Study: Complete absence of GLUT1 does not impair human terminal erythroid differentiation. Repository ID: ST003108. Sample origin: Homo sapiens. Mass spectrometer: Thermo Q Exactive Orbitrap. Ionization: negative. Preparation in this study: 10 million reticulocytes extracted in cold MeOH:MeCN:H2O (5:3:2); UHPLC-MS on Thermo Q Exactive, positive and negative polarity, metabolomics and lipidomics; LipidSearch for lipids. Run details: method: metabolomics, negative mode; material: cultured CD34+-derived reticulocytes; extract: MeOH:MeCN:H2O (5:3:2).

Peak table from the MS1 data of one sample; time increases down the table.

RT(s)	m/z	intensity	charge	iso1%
139	505.3747	2.6e4	-	-
139	264.1601	2.4e4	-	-
139	481.3017	9.7e3	-	-
139	796.5151	6.1e3	-	-
139	787.6712	6.1e3	-	-
140	301.1656	3.8e4	-	-
140	412.1707	3.3e4	-	-
140	507.3108	3.0e4	-	-
140	347.1711	2.6e4	-	-
140	307.2017	2.0e4	-	-
140	526.2931	1.7e4	-	-
140	447.0634	1.3e4	-	-
140	392.2912	1.3e4	-	-
140	161.0992	1.2e4	-	-
140	330.2909	9.9e3	-	-
140	361.2777	9.9e3	-	-
140	392.3192	9.0e3	-	-
140	433.2626	7.1e3	-	-
140	157.0493	7.0e3	-	-
140	289.0868	6.6e3	-	-
140	510.2617	6.0e3	-	-
140	761.5796	5.9e3	-	-
140	367.2848	3.5e4	-	-
140	145.0493	2.0e4	-	-
140	671.4469	8.5e3	2	79
140	669.4006	4.4e4	1	58
140	824.5504	3.1e4	-	-
140	769.5013	1.4e4	-	-
140	619.4824	1.3e4	-	-
140	347.2617	1.1e4	-	-
140	709.4623	9.6e3	2	62
140	779.5610	9.1e3	-	-
140	116.0338	8.5e3	-	-
140	535.3514	8.0e3	-	-
140	431.2169	7.0e3	-	-
140	75.0071	6.6e3	-	-
140	241.1076	6.1e3	-	-
140	100.9243	5.6e3	-	-
141	165.0181	1.1e4	-	-
141	130.9427	8.0e3	-	-
141	663.4871	6.1e3	-	-
141	485.2709	6.0e3	-	-
141	745.1374	5.7e3	-	-
142	521.3266	1.9e4	-	-
142	341.2694	1.4e4	-	-
142	161.9344	1.1e4	-	-
142	122.9742	9.7e3	-	-
142	113.0593	7.3e3	-	-
142	239.2011	6.9e3	-	-
142	239.1283	6.5e3	-	-
142	88.0387	6.2e3	-	-
142	225.1852	5.4e4	1	17
142	671.4167	5.2e4	1	42
142	299.2013	4.6e4	-	-
142	911.5649	2.4e4	1	61
142	71.0122	2.2e4	-	-
142	455.2760	1.7e4	-	-
142	707.3923	1.6e4	-	-
142	129.0178	8.9e3	-	-
142	118.0144	8.5e3	-	-
142	843.5941	6.4e3	-	-
142	149.9931	5.2e3	-	-
143	561.2500	5.9e4	1	31
143	378.2922	3.6e4	-	-
143	197.0133	8.3e3	-	-
143	825.5496	8.2e3	-	-
143	575.1740	4.8e4	-	-
143	515.1525	1.9e4	-	-
143	287.9940	6.4e3	-	-
143	201.0759	6.0e3	-	-
143	117.0177	5.3e3	-	-
144	227.0214	4.3e4	-	-
144	392.3082	3.1e4	-	-
144	524.1109	2.5e4	-	-
144	136.8973	1.9e4	-	-
144	611.3283	1.4e4	1	63
144	596.5256	1.4e4	-	-
144	553.3167	1.2e4	-	-
144	367.1605	7.5e3	-	-
144	289.0864	6.5e3	-	-
144	474.2215	5.6e3	-	-
144	408.2674	5.9e4	-	-
144	243.0528	5.4e4	-	-
144	703.5975	4.2e4	1	30
144	507.1899	4.1e4	-	-
144	501.0865	3.9e4	-	-
144	285.0647	3.8e4	-	-
144	451.2902	3.8e4	-	-
144	819.5943	3.7e4	-	-
144	749.5312	3.6e4	-	-
144	582.5096	3.2e4	1	48
144	618.4839	2.9e4	-	-
144	74.9883	2.9e4	-	-
144	301.2170	2.8e4	-	-
144	773.5330	2.8e4	1	54
144	745.5571	2.8e4	-	-
144	211.0454	2.7e4	-	-
144	522.3894	2.6e4	-	-
144	225.0614	2.5e4	-	-
144	786.5294	2.5e4	-	-
144	762.5075	2.4e4	1	48
144	835.5325	2.2e4	-	-
144	752.5600	2.0e4	1	47
144	513.2368	2.0e4	-	-
144	860.5430	1.8e4	-	-
144	427.2184	1.6e4	-	-
144	911.4581	1.5e4	-	-
144	572.4808	1.4e4	-	-
144	465.3063	1.3e4	-	-
144	833.6097	1.3e4	-	-
144	840.5686	1.3e4	-	-
144	599.5001	1.3e4	-	-
144	672.9553	1.3e4	-	-
144	405.1222	1.2e4	-	-
144	387.2932	1.2e4	-	-
144	367.2435	1.2e4	-	-
144	807.5853	1.1e4	-	-
144	173.1171	1.1e4	-	-
144	170.0448	1.0e4	-	-
144	782.4974	1.0e4	-	-
144	770.5701	1.0e4	-	-
144	325.2566	1.0e4	-	-
144	503.2080	9.6e3	-	-
144	593.3921	9.6e3	-	-
144	598.3700	8.4e3	-	-
144	159.0286	8.0e3	-	-
144	100.9659	7.3e3	-	-
144	110.9742	7.1e3	-	-
144	601.4472	1.5e4	-	-
144	590.3818	1.5e4	-	-
144	849.5639	1.3e4	-	-
144	397.3321	1.2e4	-	-
144	527.2527	1.1e4	-	-
144	423.2709	1.1e4	-	-
144	409.2621	1.0e4	-	-
145	311.2589	1.0e4	-	-
145	340.3297	1.3e4	-	-
145	145.0856	5.9e3	-	-
146	760.5136	1.1e4	-	-
146	814.5506	1.1e4	-	-
146	820.5986	1.0e4	-	-
146	353.2080	9.7e3	-	-
146	308.1972	7.1e3	-	-
146	339.2900	3.1e4	-	-
146	861.5485	2.1e4	1	71
146	199.1330	1.7e4	-	-
146	543.4806	1.2e4	-	-
146	130.9427	7.2e3	-	-
146	243.1232	4.8e3	-	-
146	187.0964	5.2e4	-	-
146	755.3457	4.8e4	-	-
146	771.5183	2.7e4	1	57
146	910.4537	2.5e4	-	-
146	509.3284	1.8e4	-	-
146	745.5013	1.4e4	-	-
146	371.0653	9.9e3	-	-
146	535.3500	6.8e3	-	-
147	133.9902	5.6e3	-	-
148	277.2169	5.1e4	1	20
148	173.0807	4.7e4	-	-
148	378.3032	8.3e3	-	-
148	663.4868	7.3e3	-	-
148	912.4623	6.6e3	-	-
148	167.0364	3.4e4	-	-
148	251.2012	1.7e4	-	-
148	190.0135	6.1e3	-	-
148	273.1341	5.7e3	-	-
149	347.2592	3.6e4	-	-
149	671.4160	1.7e4	-	-
149	455.2757	1.5e4	-	-
149	456.2699	9.8e3	-	-
149	283.2275	7.9e3	-	-
149	199.0966	6.7e3	-	-
149	503.2082	5.3e3	-	-
149	539.3387	1.6e4	-	-
149	802.5592	1.1e4	-	-
149	801.5029	6.4e3	-	-
149	577.3559	5.6e4	1	42
149	613.3329	4.6e4	-	-
149	452.2775	1.1e4	-	-
149	378.2755	9.4e3	-	-
149	722.4686	8.2e3	-	-
150	277.1262	1.3e4	-	-
150	122.0313	8.5e3	-	-
150	72.9914	5.6e3	-	-
150	127.0386	4.6e3	-	-
150	250.1443	3.9e4	-	-
150	553.3530	3.2e4	-	-
150	462.1165	5.3e3	-	-
150	373.2950	4.8e3	-	-
151	159.9411	8.3e3	-	-
151	73.0278	6.9e3	-	-
151	423.2697	6.8e3	-	-
151	556.3037	2.8e4	1	30
151	311.2590	7.9e3	-	-
151	472.2583	7.4e3	-	-
151	85.0278	6.0e3	-	-
151	99.0435	6.0e3	-	-
151	371.0657	5.4e3	-	-
152	740.5174	6.0e4	-	-
152	913.5808	3.8e4	1	59
152	464.2775	2.5e4	-	-
152	373.2774	1.4e4	-	-
152	571.5124	1.1e4	-	-
152	327.2538	1.0e4	-	-
152	131.0698	8.7e3	-	-
152	159.1014	7.0e3	-	-
152	197.0134	6.7e3	-	-
152	110.9742	6.6e3	-	-
152	331.2838	5.8e3	-	-
152	218.8515	5.5e3	-	-
152	417.3037	5.3e3	-	-
152	838.4323	2.3e4	1	65
152	876.5053	1.8e4	-	-
152	845.6093	1.6e4	-	-
152	688.4922	1.0e4	-	-
152	843.5939	1.0e4	-	-
152	750.5349	9.4e3	-	-
152	761.5791	8.7e3	-	-
152	419.3002	7.7e3	-	-
152	118.0283	6.1e3	-	-
152	720.5373	6.0e3	-	-
152	536.2987	7.7e3	-	-
152	88.0387	7.5e3	-	-
152	171.0651	7.1e3	-	-
152	156.9895	6.2e3	-	-
152	187.1329	4.7e3	-	-
153	475.3900	1.0e4	-	-
153	722.9717	7.7e3	-	-
153	255.1961	7.9e3	-	-
153	455.2474	7.7e3	-	-
153	136.0389	4.8e3	-	-
154	617.4816	5.3e4	-	-
154	744.5543	4.0e4	-	-
154	580.3590	3.9e4	-	-
154	478.2935	3.7e4	1	18
154	295.1887	2.6e4	-	-
154	473.2196	2.4e4	-	-
154	404.3277	1.8e4	-	-
154	864.4479	1.8e4	1	43
154	323.1891	1.5e4	-	-
154	715.6093	1.1e4	-	-
154	832.5116	1.1e4	-	-
154	313.2746	9.9e3	-	-
154	709.4625	9.6e3	2	108
154	289.0867	9.6e3	-	-
154	271.1184	8.7e3	-	-
154	613.5590	8.1e3	-	-
154	555.2658	6.9e3	-	-
154	131.0335	6.8e3	-	-
154	113.0592	6.6e3	-	-
154	754.5722	5.8e3	-	-
154	787.6718	5.2e3	-	-
154	635.4738	2.4e4	-	-
154	161.9343	1.5e4	-	-
154	593.3919	7.8e3	-	-
154	846.6179	7.1e3	-	-
154	216.0540	7.1e3	-	-
154	552.3659	6.6e3	-	-
154	639.1278	5.1e3	-	-
154	300.2622	9.0e3	-	-
154	127.0386	5.2e3	-	-
155	306.1344	2.1e4	-	-
155	776.5801	6.0e3	-	-
155	392.2908	5.8e3	-	-
155	341.2694	2.5e4	1	21
156	491.3162	3.8e4	-	-
156	88.0387	8.4e3	-	-
156	161.0443	6.2e3	-	-
156	461.1155	2.0e4	1	38
156	737.4952	1.1e4	-	-
156	168.0290	6.2e3	-	-
157	433.3165	1.8e4	-	-
157	137.9852	5.7e3	-	-
157	90.0261	5.6e3	-	-
157	145.0856	5.2e3	-	-
157	267.2327	4.5e3	-	-
157	419.3008	4.3e4	-	-
157	550.3145	2.1e4	-	-
157	409.2725	1.2e4	-	-
157	369.3005	6.8e3	-	-
157	170.0447	5.6e3	-	-
157	187.0601	5.3e3	-	-
157	825.5479	4.8e3	-	-
157	301.2169	1.4e4	-	-
157	475.3909	7.7e3	-	-
157	138.8945	6.0e3	-	-
157	139.0135	5.3e3	-	-
157	218.8515	5.0e3	-	-
158	128.0087	4.0e4	-	-
158	583.5122	1.4e4	-	-
158	643.5759	1.3e4	-	-
158	745.1376	1.1e4	-	-
158	759.6170	9.8e3	-	-
158	434.3189	8.8e3	-	-
158	455.2763	8.7e3	-	-
158	728.5593	7.8e3	-	-
158	146.9646	6.5e3	-	-
158	243.1233	6.2e3	-	-
158	306.1999	6.1e3	-	-
158	433.2620	5.7e3	-	-
158	847.5818	1.5e4	-	-
158	150.8882	9.6e3	-	-
158	117.0178	7.8e3	-	-
158	100.9660	6.9e3	-	-
158	92.9263	6.5e3	-	-
158	503.2083	6.3e3	-	-
158	298.1559	6.2e3	-	-
158	133.9902	6.2e3	-	-
158	152.0340	6.1e3	-	-
158	94.9234	6.1e3	-	-
158	199.0060	5.8e3	-	-
159	151.0051	6.3e3	-	-
159	411.1691	5.3e3	-	-
159	74.9890	3.2e4	-	-
159	523.3418	1.2e4	-	-
159	93.0173	8.9e3	-	-
159	150.0078	6.4e3	-	-
159	576.3303	6.3e3	-	-
159	754.5726	4.4e3	-	-
160	118.9253	5.2e4	-	-
160	298.0457	2.6e4	-	-
160	299.0436	2.4e4	-	-
160	609.5278	2.3e4	-	-
160	92.0200	1.6e4	-	-
160	598.1299	1.2e4	-	-
160	782.4973	1.1e4	-	-
160	865.4496	7.5e3	-	-
160	476.3850	6.9e3	-	-
160	299.1494	6.2e3	-	-
160	801.5038	5.9e3	-	-
160	595.0991	4.7e3	-	-
160	818.5911	5.9e4	-	-
160	813.5461	5.4e4	-	-
160	834.5285	4.8e4	-	-
160	788.5465	4.8e4	-	-
160	809.5163	4.4e4	-	-
160	839.5629	3.1e4	-	-
160	790.5376	2.9e4	-	-
160	778.5592	2.8e4	1	54
160	844.6063	2.7e4	-	-
160	816.5761	2.7e4	-	-
160	736.4926	1.9e4	-	-
160	719.5343	1.4e4	-	-
160	722.4700	9.3e3	2	81
160	833.6082	8.2e3	-	-
160	552.2021	7.9e3	-	-
160	767.5372	7.7e3	-	-
160	663.4873	7.0e3	-	-
160	257.1389	6.7e3	-	-
160	219.1019	6.6e3	-	-
160	803.5626	6.3e3	-	-
161	787.5322	1.1e4	-	-
161	641.2944	8.0e3	-	-
161	612.3308	6.0e3	-	-
161	273.1341	5.2e3	-	-
161	774.5385	1.3e4	-	-
161	877.5088	9.5e3	-	-
161	863.5631	7.4e3	-	-
161	152.0340	6.2e3	-	-
162	299.2588	2.7e4	-	-
163	585.3513	4.4e4	1	30
163	747.5176	3.7e4	-	-
163	478.2934	2.1e4	1	29
163	640.2919	1.8e4	-	-
163	337.3110	1.2e4	-	-
163	792.5764	8.6e3	-	-
163	409.2717	6.5e3	-	-
163	547.4212	1.4e4	-	-
163	619.4827	9.5e3	-	-
163	146.9646	8.8e3	-	-
163	864.5725	6.9e3	-	-
164	508.3397	1.8e4	-	-
164	391.3575	9.1e3	-	-
164	713.4893	8.9e3	-	-
164	825.5473	6.7e3	-	-
164	257.1390	6.5e3	-	-
164	613.5590	5.8e3	-	-
164	299.0984	5.4e3	-	-
164	218.8516	5.3e3	-	-
164	97.0642	5.1e3	-	-
164	172.9567	4.4e3	-	-
164	571.5120	4.8e4	1	38
164	583.3805	2.6e4	-	-
164	715.6092	1.1e4	-	-
164	257.1025	6.8e3	-	-
164	118.0283	5.0e3	-	-
165	136.8972	2.1e4	-	-
165	119.9454	5.7e3	-	-
165	773.5328	1.6e4	-	-
165	437.3267	1.6e4	-	-
165	393.2999	1.1e4	-	-
165	902.5201	7.4e3	-	-
165	331.2837	5.9e3	-	-
165	700.9829	5.4e3	-	-
166	101.0592	5.1e3	-	-
166	155.0004	1.3e4	-	-
166	92.9264	1.2e4	-	-
166	581.3574	1.1e4	-	-
166	578.3458	1.1e4	-	-
